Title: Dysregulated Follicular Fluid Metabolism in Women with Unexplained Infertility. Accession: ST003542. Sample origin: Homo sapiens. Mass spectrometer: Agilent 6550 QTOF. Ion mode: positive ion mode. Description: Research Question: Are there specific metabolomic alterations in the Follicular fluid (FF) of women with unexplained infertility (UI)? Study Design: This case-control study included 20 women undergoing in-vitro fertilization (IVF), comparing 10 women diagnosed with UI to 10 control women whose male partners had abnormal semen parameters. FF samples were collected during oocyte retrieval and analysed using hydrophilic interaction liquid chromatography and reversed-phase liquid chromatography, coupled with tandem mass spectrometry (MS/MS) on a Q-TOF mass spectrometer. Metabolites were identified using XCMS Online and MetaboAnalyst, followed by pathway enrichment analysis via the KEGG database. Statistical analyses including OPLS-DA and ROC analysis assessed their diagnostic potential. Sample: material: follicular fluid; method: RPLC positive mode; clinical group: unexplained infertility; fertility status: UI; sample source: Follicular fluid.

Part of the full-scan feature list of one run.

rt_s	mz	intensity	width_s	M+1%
201	111.9659	5.0e2	21	-
205	142.0835	6.9e3	38	-
205	166.0470	1.4e3	60	-
205	482.1708	1.3e3	17	-
205	316.9337	7.2e2	58	-
205	190.8446	7.1e2	62	-
205	536.2255	6.0e2	50	-
205	426.6707	5.9e2	32	-
209	191.0905	5.1e3	57	-
209	186.1455	2.8e3	31	-
209	132.0780	2.0e3	46	-
209	254.1350	1.9e3	32	-
209	114.9647	9.7e2	72	-
209	430.1791	7.0e2	28	-
213	277.1214	4.2e3	50	-
213	230.1821	2.3e3	28	-
213	144.0428	9.6e2	21	-
215	170.0567	1.4e4	32	17
215	117.0553	9.1e3	35	-
215	115.0520	8.9e3	35	-
215	143.0703	8.2e3	35	-
215	142.0619	5.8e3	32	-
215	189.9884	1.7e3	255	-
215	132.8876	9.0e2	133	-
215	310.7550	8.8e2	66	-
215	283.1240	7.5e2	39	-
215	200.9986	7.2e2	84	-
215	378.1681	5.5e2	13	-
218	127.5547	1.2e4	289	-
218	160.0724	2.7e3	43	-
222	169.0866	1.3e3	27	-
222	158.0659	8.7e2	17	-
222	218.0550	8.7e2	42	-
222	172.9530	7.1e2	73	-
222	300.9109	6.8e2	27	-
222	374.9753	6.4e2	34	-
226	197.1178	4.8e3	30	-
226	193.0083	3.6e3	219	-
226	324.1386	2.7e3	29	-
226	171.1107	1.8e3	35	-
226	192.0125	1.2e3	58	-
226	215.1346	1.0e3	31	-
226	128.9486	9.3e2	60	-
226	192.9262	8.6e2	83	-
226	198.0914	8.4e2	18	-
226	169.0481	8.0e2	23	-
226	287.0503	7.8e2	56	-
226	175.9930	6.8e2	125	-
229	151.0785	2.5e3	35	-
229	178.0259	1.1e3	50	-
229	366.7153	1.1e3	127	-
229	211.0553	6.8e2	24	-
229	119.5485	6.4e2	47	-
233	112.0743	1.1e4	30	8
233	240.1191	6.4e3	30	16
233	201.1056	4.0e3	31	-
233	134.0590	1.8e3	91	-
233	506.1949	1.8e3	30	-
233	139.0486	1.6e3	24	-
233	195.0615	1.5e3	129	-
233	199.0900	1.3e3	25	-
233	300.1164	8.7e2	26	-
233	239.1422	8.5e2	28	-
233	257.1444	8.1e2	21	-
233	203.1033	7.9e2	24	-
233	204.0610	7.6e2	39	-
233	248.8026	7.4e2	39	-
233	768.0696	7.2e2	23	-
236	318.1652	7.7e3	18	-
236	183.0995	1.9e3	65	-
236	154.0835	1.4e3	28	-
236	121.0374	1.4e3	81	-
236	226.1023	1.3e3	25	-
236	193.0466	1.0e3	95	-
236	200.0885	9.5e2	46	-
240	218.1345	7.9e3	19	20
240	462.2053	5.6e3	25	34
240	177.0369	5.4e3	19	-
240	298.1032	3.3e3	63	-
240	147.0770	2.9e3	50	-
240	223.0430	2.5e3	42	-
240	203.0805	2.3e3	44	-
240	205.0324	2.2e3	46	-
240	150.1093	2.1e3	81	-
240	376.1342	1.8e3	19	-
240	285.6330	1.6e3	47	-
240	131.0673	1.5e3	33	-
240	141.0511	1.4e3	101	-
240	179.0281	1.3e3	46	-
240	297.0924	1.2e3	50	-
240	239.0477	1.2e3	99	-
240	235.1279	1.1e3	31	-
240	306.7600	8.1e2	83	-
244	520.2106	2.1e4	41	28
244	249.1419	7.9e3	22	19
244	245.1242	7.0e3	34	28
244	218.1710	5.3e3	23	-
244	448.1896	4.9e3	37	-
244	348.1752	3.7e3	26	-
244	376.2273	2.9e3	15	-
